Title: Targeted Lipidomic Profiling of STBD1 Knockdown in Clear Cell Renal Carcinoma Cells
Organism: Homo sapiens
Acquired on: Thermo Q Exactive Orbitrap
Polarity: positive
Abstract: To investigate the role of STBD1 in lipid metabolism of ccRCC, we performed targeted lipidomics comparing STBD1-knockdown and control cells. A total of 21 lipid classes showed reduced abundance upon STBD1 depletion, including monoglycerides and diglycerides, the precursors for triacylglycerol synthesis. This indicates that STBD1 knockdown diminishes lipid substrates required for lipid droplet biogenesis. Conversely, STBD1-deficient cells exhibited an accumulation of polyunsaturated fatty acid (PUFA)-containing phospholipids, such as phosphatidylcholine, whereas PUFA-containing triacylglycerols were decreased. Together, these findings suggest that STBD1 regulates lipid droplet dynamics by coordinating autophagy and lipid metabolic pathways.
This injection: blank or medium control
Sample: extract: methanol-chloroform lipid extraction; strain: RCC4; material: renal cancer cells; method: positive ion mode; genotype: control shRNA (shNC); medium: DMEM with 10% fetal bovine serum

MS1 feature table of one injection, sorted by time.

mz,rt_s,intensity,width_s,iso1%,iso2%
948.7022,245,2.6e4,26,-,-
288.2687,245,2.3e4,7,-,-
559.3616,246,4.5e4,21,41,-
436.3403,246,4.5e4,15,28,-
659.4826,246,3.9e4,13,74,-
687.1777,246,3.5e4,30,106,-
638.8145,246,3.4e4,26,-,-
256.2271,246,3.2e4,11,-,-
768.5780,246,3.2e4,8,-,-
611.6094,246,2.9e4,13,-,-
502.3171,246,2.9e4,26,-,-
677.4200,246,2.4e4,11,-,-
306.8522,246,2.3e4,65,-,-
616.1900,246,2.0e4,11,-,-
450.4158,246,1.8e4,13,-,-
763.5665,246,1.8e4,6,-,-
747.5926,248,2.4e5,8,48,10
769.5749,248,1.3e5,10,49,10
443.2683,248,8.3e4,11,21,-
746.5959,248,5.6e4,8,-,-
511.2565,248,4.3e4,10,-,-
481.3310,248,3.6e4,8,-,-
742.6376,248,3.0e4,6,-,-
769.6470,248,2.8e4,6,-,-
618.4634,248,2.7e4,23,-,-
736.5448,248,2.5e4,26,-,-
501.2267,248,2.2e4,10,-,-
480.2150,248,1.8e4,8,-,-
625.1415,248,1.8e4,21,-,-
1021.7497,248,1.8e4,25,-,-
381.2977,250,2.2e5,11,26,-
615.4559,250,4.8e4,15,30,-
637.4692,250,4.5e4,15,59,-
672.5018,250,4.3e4,26,123,-
548.2026,250,3.2e4,11,-,-
949.2042,250,2.5e4,28,-,-
397.2720,250,1.7e4,10,-,-
800.4954,251,4.3e5,13,63,22
500.4676,251,3.6e5,11,35,6
772.4640,251,2.2e5,13,57,19
758.4499,251,1.6e5,13,62,19
744.4358,251,1.4e5,11,48,24
927.6925,251,1.2e5,24,15,-
441.4780,251,8.8e4,14,-,-
928.1935,251,4.4e4,24,-,-
639.1486,251,2.9e4,18,-,-
211.1329,251,1.7e4,44,-,-
699.3748,253,4.0e5,13,52,17
565.3017,253,2.8e5,13,43,10
757.4280,253,2.1e5,8,-,-
743.4122,253,2.0e5,10,-,-
926.6892,253,1.3e5,26,122,-
730.4170,253,1.3e5,13,49,19
431.2280,253,9.7e4,13,32,-
522.4497,253,5.6e4,10,31,-
618.1280,253,3.0e4,16,-,-
735.8760,253,3.0e4,26,121,-
529.5308,254,6.2e4,16,49,-
507.4866,254,3.2e4,10,-,-
615.9572,254,3.2e4,11,-,-
702.3776,254,2.4e4,11,-,-
769.8985,254,2.1e4,21,110,-
623.8041,256,1.6e5,24,103,-
737.3305,256,1.2e5,8,44,18
367.3360,256,4.8e4,11,-,-
336.3261,256,3.1e4,13,-,-
442.4816,256,2.7e4,13,-,-
327.2167,256,2.3e4,16,-,-
784.5750,256,2.2e4,15,109,-
593.4423,258,3.5e4,14,74,-
618.7969,258,2.2e4,16,-,-
429.2404,259,3.0e5,11,24,5
279.1591,259,8.2e4,13,25,-
454.2930,259,7.4e4,11,34,-
721.2003,259,4.0e4,24,81,-
571.4296,259,3.7e4,14,-,-
492.4050,259,2.3e4,8,-,-
478.3893,259,1.8e4,10,-,-
803.5437,261,1.1e5,10,47,15
450.3580,261,2.4e4,13,-,-
312.3260,264,9.6e4,13,19,-
571.9313,264,2.5e4,14,-,-
549.4166,266,2.9e4,14,84,-
657.8268,266,2.6e4,29,117,-
755.2229,266,2.6e4,22,107,-
978.2246,266,2.0e4,27,-,-
478.4235,267,1.5e5,11,33,-
643.8201,267,9.1e4,29,-,-
455.4414,267,2.0e4,8,-,-
372.2932,269,8.0e4,14,31,-
393.2982,269,3.8e4,11,-,-
256.2271,270,3.6e4,11,-,-
644.4918,270,2.4e4,30,-,-
527.4038,270,2.3e4,14,96,-
439.2135,272,2.9e5,75,13,-
352.1083,272,2.1e5,75,7,-
643.1514,272,1.5e5,31,98,-
955.7098,272,1.2e5,34,117,-
338.0925,272,8.5e4,74,-,-
425.1976,272,6.8e4,74,12,-
566.4400,272,4.0e4,13,48,-
217.1044,272,3.7e4,72,-,-
706.5246,272,3.1e4,34,94,-
1029.2580,272,2.1e4,26,-,-
309.3153,272,2.0e4,14,-,-
455.4940,272,1.9e4,13,-,-
601.5886,274,3.6e4,13,-,-
691.8499,274,2.9e4,21,121,-
505.3904,274,2.3e4,11,46,-
637.8106,282,3.5e4,8,-,-
346.8803,282,3.2e4,14,-,-
263.2366,282,2.5e4,18,-,-
280.2352,282,2.4e4,42,-,-
291.1937,282,2.4e4,56,-,-
357.2267,282,2.3e4,5,-,-
424.8969,283,7.6e4,19,-,-
641.3460,283,6.5e4,13,-,-
663.5011,283,5.4e4,23,-,-
419.3728,283,5.4e4,13,-,-
662.2702,283,4.1e4,11,-,-
486.8677,283,3.3e4,6,-,-
701.9573,283,2.7e4,10,-,-
257.1378,283,2.1e4,18,-,-
233.1532,283,2.0e4,21,-,-
225.1847,283,1.9e4,16,-,-
441.3551,285,2.6e5,11,27,-
488.3949,285,3.6e4,18,-,-
432.2383,285,3.4e4,22,-,-
661.2385,285,3.2e4,10,-,-
309.2057,285,3.1e4,18,-,-
265.0029,285,3.0e4,14,-,-
639.3123,285,3.0e4,10,-,-
626.0685,285,2.8e4,10,-,-
294.8878,285,2.7e4,26,-,-
536.1656,285,2.7e4,14,-,-
663.8361,285,2.6e4,22,-,-
281.2109,285,2.4e4,21,-,-
206.1538,285,2.4e4,14,-,-
228.1049,285,2.2e4,29,-,-
344.2278,285,2.2e4,19,-,-
458.4204,285,2.1e4,8,-,-
262.2373,285,2.1e4,22,-,-
314.2766,285,2.1e4,18,-,-
207.1377,285,1.9e4,14,-,-
664.3523,286,1.6e5,10,-,-
565.2482,286,1.4e5,13,31,-
621.3631,286,7.5e4,11,-,-
736.4467,286,6.3e4,11,-,-
677.5084,286,4.6e4,11,-,-
557.8064,286,4.3e4,11,-,-
600.4361,286,4.2e4,10,-,-
540.0256,286,4.0e4,10,-,-
750.0490,286,3.9e4,10,-,-
696.3107,286,3.8e4,10,-,-
229.1434,286,3.6e4,75,-,-
620.3099,286,3.4e4,8,-,-
644.3502,286,3.1e4,10,-,-
316.8699,286,2.9e4,71,-,-
642.2382,286,2.9e4,11,-,-
208.1329,286,2.8e4,21,-,-
723.6886,286,2.8e4,7,-,-
743.8139,286,2.5e4,10,-,-
280.2631,286,2.5e4,14,-,-
616.6066,286,2.4e4,10,-,-
353.2682,286,2.1e4,24,-,-
322.8866,286,2.1e4,24,-,-
285.1697,286,2.0e4,8,-,-
328.2565,286,1.9e4,36,-,-
239.1274,286,1.7e4,24,-,-
679.3634,288,3.6e5,13,-,-
681.3667,288,3.4e5,13,38,12
1279.5719,288,6.4e4,11,80,-
306.8942,288,4.6e4,11,-,-
654.3325,288,3.6e4,11,-,-
724.4071,288,3.4e4,11,-,-
601.3896,288,2.5e4,11,-,-
289.9253,288,2.3e4,18,-,-
292.2265,288,2.2e4,24,-,-
222.1485,288,2.2e4,16,-,-
243.1587,288,2.0e4,19,-,-
662.4982,290,2.2e5,21,84,-
984.7307,290,1.1e5,24,71,-
711.2795,290,4.6e4,11,-,-
637.3044,290,4.4e4,13,-,-
662.3371,290,3.4e4,10,-,-
239.2246,290,2.8e4,32,-,-
280.8902,290,2.7e4,54,-,-
261.1309,290,2.5e4,27,-,-
343.2477,290,2.1e4,26,-,-
352.2457,290,2.1e4,21,-,-
245.1380,290,1.9e4,21,-,-
557.5618,291,1.6e5,14,48,-
399.3083,291,2.1e4,18,-,-
356.2787,291,1.8e4,23,-,-
453.1679,293,4.4e4,75,-,-
531.4497,293,4.4e4,11,-,-
426.4668,294,2.1e5,14,35,-
491.4574,294,7.2e4,11,48,-
590.5147,294,2.2e4,8,-,-
361.1921,294,2.0e4,10,-,-
760.2282,294,1.9e4,13,-,-
517.3556,296,2.3e5,11,31,-
532.3920,296,1.9e5,11,35,8
504.3603,296,1.7e5,11,35,-
518.3762,296,1.5e5,11,-,-
985.2320,296,1.1e5,26,70,-
417.2555,296,7.1e4,10,32,-
536.3268,296,2.7e4,10,30,-
816.6411,296,2.0e4,10,56,-
473.3536,296,1.8e4,7,-,-
511.2743,298,1.7e5,11,34,8
546.4074,298,1.3e5,11,35,-
531.3714,298,9.7e4,11,27,21
490.3449,298,7.1e4,11,33,-
711.8654,298,2.2e4,13,-,-
656.8244,299,1.9e4,10,65,-
492.4756,301,2.2e4,8,-,-
772.6155,303,2.1e4,10,45,-
451.4991,304,4.8e4,12,32,-
368.4255,306,1.5e5,12,27,-
340.3578,308,6.7e4,10,22,-
728.5896,309,2.8e4,10,40,-
681.8466,311,1.3e5,17,126,-
326.3421,311,7.6e4,10,23,-
1013.7532,311,7.1e4,14,114,-
267.7647,311,1.9e4,8,-,-
684.5632,315,3.8e4,10,30,-
642.4376,316,8.0e4,10,40,-
683.4645,316,1.8e4,8,-,-
386.3995,316,1.7e4,8,-,-
625.4111,318,4.9e4,8,39,-
467.2449,318,2.5e4,10,42,-
437.3248,318,1.7e4,10,-,-
640.5369,320,4.2e4,9,36,-
702.2156,320,3.3e4,7,-,-
703.2157,320,2.6e4,9,-,-
704.2133,320,2.0e4,9,51,-
724.3208,321,3.3e4,17,38,-
312.3263,321,3.2e4,10,-,-
367.3188,321,3.1e4,9,-,-
420.4053,321,1.7e4,10,-,-
701.1938,323,1.1e5,14,133,-
385.2739,323,9.3e4,17,28,-
528.4996,323,6.7e4,8,-,-
1042.7739,323,4.4e4,14,125,-
606.4507,323,3.0e4,12,34,-
422.3033,323,2.7e4,77,-,-
884.5448,325,4.1e4,20,58,-
613.6252,325,3.1e4,15,44,-
558.5235,325,2.0e4,7,-,-
596.5107,326,5.4e4,8,33,-
630.4963,326,2.7e4,10,51,-
546.5227,326,2.1e4,8,-,-
911.4825,328,2.8e4,17,-,-
889.5003,328,2.7e4,18,64,-
509.3161,330,7.7e4,8,38,-
355.0699,330,4.6e4,10,-,-
849.5075,330,3.5e4,15,59,-
588.4541,331,2.5e5,8,42,9
574.4392,331,1.3e5,8,40,-
371.1015,331,1.1e5,11,29,22
720.5407,331,5.9e4,13,148,-
340.3576,331,3.9e4,10,-,-
867.5178,331,3.1e4,18,47,-
546.4067,331,2.5e4,7,-,-
532.3909,331,2.4e4,5,-,-
572.5256,331,2.3e4,10,-,-
376.3187,331,1.8e4,15,-,-
360.3237,333,3.6e5,8,26,-
321.3153,333,1.5e5,6,27,-
451.3761,333,1.3e5,6,32,-
422.2935,333,1.0e5,8,24,-
278.8933,333,7.8e4,75,-,-
552.4841,333,7.5e4,8,32,-
350.2667,333,5.6e4,194,-,-
679.4359,333,5.4e4,10,47,-
414.8681,333,4.1e4,16,-,-
377.3264,333,2.7e4,50,-,-
490.2821,333,2.5e4,6,-,-
560.4232,333,2.5e4,6,-,-
304.8956,333,2.3e4,24,-,-
254.8992,333,2.2e4,15,-,-
527.4357,333,2.1e4,93,-,-
254.2477,333,1.8e4,13,-,-
406.3295,335,3.3e5,89,30,4
288.9220,335,3.3e5,47,-,-
340.3211,335,1.4e5,8,23,-
411.3834,335,1.2e5,6,-,-
294.9518,335,9.9e4,80,-,-
220.9345,335,8.6e4,16,-,-
311.2579,335,3.0e4,15,-,-
272.9444,335,2.6e4,18,-,-
658.5107,335,2.6e4,69,-,-
395.9070,335,2.5e4,16,-,-
534.2233,335,2.5e4,6,-,-
1071.7945,335,2.4e4,11,142,-
622.3145,335,2.4e4,8,-,-
482.8560,335,2.3e4,20,-,-
385.3504,335,2.2e4,31,-,-
282.9051,335,2.0e4,11,-,-
305.9123,335,2.0e4,15,-,-
336.3261,335,1.9e4,13,-,-
586.4687,336,4.1e5,8,45,-
295.9566,336,4.7e4,10,-,-
798.5644,336,4.4e4,8,42,-
266.1727,336,3.9e4,11,-,-
492.8845,336,3.2e4,21,-,-
800.5801,336,3.1e4,18,63,-
774.5652,336,3.1e4,10,-,-
502.3169,336,2.9e4,10,-,-
516.3330,336,2.5e4,41,-,-
796.5472,336,2.4e4,6,-,-
372.3473,336,2.3e4,11,-,-
824.5799,336,2.0e4,8,-,-
772.5493,336,1.9e4,16,69,-
486.8678,336,1.9e4,88,-,-
352.3210,336,1.9e4,16,-,-
497.2795,336,1.9e4,6,-,-
785.6035,336,1.8e4,8,-,-
344.3161,336,1.7e4,15,-,-
508.4578,338,6.1e4,8,-,-
587.3925,338,4.2e4,8,38,-
428.3851,338,4.1e4,11,-,-
454.4984,338,4.0e4,8,-,-
822.5628,338,4.0e4,6,-,-
576.4184,338,2.4e4,11,-,-
439.3826,338,1.9e4,96,-,-
366.3230,339,5.6e4,7,-,-
459.2494,339,2.6e4,18,-,-
539.5324,339,2.6e4,5,-,-
488.3014,339,1.8e4,13,-,-
473.2653,341,2.6e4,47,-,-
535.5181,343,3.4e4,7,-,-
1101.3175,343,1.7e4,8,-,-
469.5096,344,7.9e4,8,29,-
464.4315,344,2.8e4,7,-,-
739.8880,344,2.5e4,15,137,-
387.2897,344,2.2e4,15,-,-
650.4762,344,1.7e4,8,-,-
557.5625,346,5.2e4,10,40,-
673.5288,346,2.1e4,12,37,-
955.5703,349,4.3e5,8,66,24
934.6412,349,3.4e5,8,66,20
528.4991,349,2.6e5,7,30,-
550.4812,349,7.2e4,7,32,-
441.2980,351,2.6e4,23,30,-
506.4549,353,1.9e5,10,32,-
483.4727,353,2.8e4,5,-,-
539.5518,353,2.1e4,6,-,-
408.3687,354,2.4e4,93,-,-
340.3577,357,9.9e4,10,27,-
560.5384,357,1.8e4,6,-,-
629.6199,361,6.3e4,8,41,-
422.3034,361,3.8e4,54,32,-
653.4418,362,4.2e5,8,45,11
712.5177,362,1.1e5,8,46,-
501.3580,362,1.0e5,8,29,-
697.4791,362,9.8e4,8,-,-
698.5008,362,6.3e4,8,55,-
337.3466,362,6.2e4,11,-,-
752.3515,362,1.8e4,13,-,-
675.4237,364,4.1e5,8,44,14
691.3977,364,2.7e5,8,41,13
754.5624,364,2.3e5,8,48,15
519.3687,364,2.3e5,8,38,-
740.5467,364,2.2e5,8,45,15
711.4947,364,1.4e5,8,-,-
726.5313,364,9.5e4,8,47,-
385.2948,364,8.3e4,8,30,-
684.4840,364,8.1e4,8,40,-
547.5201,364,2.8e4,6,52,-
586.5413,364,2.8e4,10,41,-
488.8729,364,2.0e4,71,-,-
566.4552,364,1.9e4,15,-,-
587.5122,364,1.8e4,6,-,-
217.1045,366,2.8e4,104,-,-
822.4831,367,6.3e4,8,47,-
801.5527,367,3.0e4,6,-,-
585.5940,370,1.5e5,8,39,8
517.3455,372,1.2e5,8,32,-
618.4659,372,1.0e5,8,44,-
475.2987,372,6.4e4,8,32,-
539.3273,372,5.9e4,8,-,-
604.4501,372,5.3e4,8,-,-
454.4989,374,9.7e4,8,34,-
468.4785,374,9.3e4,8,31,-
776.5812,375,1.0e5,10,41,13
644.5836,377,1.9e4,13,48,-
997.5816,379,3.2e4,7,-,-
774.5655,379,2.4e4,28,49,-
611.6099,380,3.0e4,10,45,-
976.6523,380,2.1e4,7,-,-
491.4582,380,2.1e4,7,-,-
981.6079,380,1.8e4,9,-,-
600.5571,382,1.3e5,10,42,8
622.5391,382,4.7e4,8,44,-
802.5963,382,3.6e4,17,42,-
479.5306,384,2.9e4,7,-,-
368.3888,387,3.2e5,8,29,-
226.9514,389,1.8e5,165,-,-
